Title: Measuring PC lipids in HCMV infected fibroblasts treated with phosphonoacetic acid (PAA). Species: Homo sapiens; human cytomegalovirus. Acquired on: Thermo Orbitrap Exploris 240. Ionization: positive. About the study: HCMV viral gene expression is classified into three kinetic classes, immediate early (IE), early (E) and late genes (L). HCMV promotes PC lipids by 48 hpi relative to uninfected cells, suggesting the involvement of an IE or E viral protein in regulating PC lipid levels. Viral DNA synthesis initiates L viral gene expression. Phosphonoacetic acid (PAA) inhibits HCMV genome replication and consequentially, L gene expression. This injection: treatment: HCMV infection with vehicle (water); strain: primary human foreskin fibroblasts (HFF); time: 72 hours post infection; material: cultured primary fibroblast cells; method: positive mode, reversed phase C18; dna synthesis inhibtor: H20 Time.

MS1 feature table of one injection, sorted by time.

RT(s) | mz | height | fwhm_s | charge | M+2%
1607 | 475.297 | 1.9e5 | 11 | - | -
1607 | 600.468 | 1.6e5 | 17 | - | -
1607 | 820.500 | 1.4e5 | 13 | 1 | -
1607 | 578.425 | 7.1e4 | 7 | - | -
1607 | 654.313 | 7.0e4 | 25 | - | -
1608 | 570.457 | 3.6e5 | 17 | 1 | -
1608 | 425.214 | 2.4e5 | 18 | - | -
1608 | 534.370 | 2.3e5 | 12 | - | -
1608 | 228.232 | 1.9e5 | 34 | - | -
1608 | 513.419 | 1.2e5 | 9 | - | -
1608 | 678.541 | 1.0e5 | 11 | - | -
1609 | 562.402 | 7.0e5 | 11 | 1 | -
1609 | 663.522 | 2.5e5 | 8 | - | -
1609 | 512.415 | 2.1e5 | 17 | - | -
1609 | 628.500 | 2.0e5 | 6 | - | -
1609 | 497.279 | 1.5e5 | 10 | - | -
1609 | 776.473 | 1.4e5 | 12 | 1 | -
1609 | 352.897 | 9.9e4 | 13 | - | -
1609 | 394.353 | 9.5e4 | 18 | - | -
1609 | 206.190 | 9.1e4 | 18 | - | -
1609 | 663.454 | 8.7e4 | 25 | - | -
1610 | 526.431 | 3.9e5 | 16 | 1 | -
1610 | 577.421 | 3.7e5 | 12 | - | -
1610 | 732.447 | 1.4e5 | 12 | - | -
1610 | 217.107 | 1.1e5 | 24 | - | -
1610 | 615.487 | 1.0e5 | 14 | - | -
1610 | 248.026 | 6.5e4 | 10 | - | -
1611 | 483.408 | 1.4e5 | 20 | - | -
1611 | 356.352 | 1.0e5 | 8 | - | -
1611 | 699.256 | 1.0e5 | 29 | - | -
1612 | 317.241 | 3.0e5 | 50 | - | -
1612 | 371.101 | 1.4e5 | 12 | - | -
1612 | 716.552 | 9.9e4 | 11 | - | -
1613 | 355.070 | 1.3e5 | 42 | - | -
1614 | 420.332 | 1.2e5 | 16 | - | -
1614 | 687.201 | 1.1e5 | 7 | - | -
1614 | 251.164 | 9.8e4 | 26 | - | -
1614 | 497.381 | 8.0e4 | 6 | - | -
1615 | 438.379 | 2.8e5 | 14 | 1 | -
1615 | 540.447 | 2.7e5 | 13 | - | -
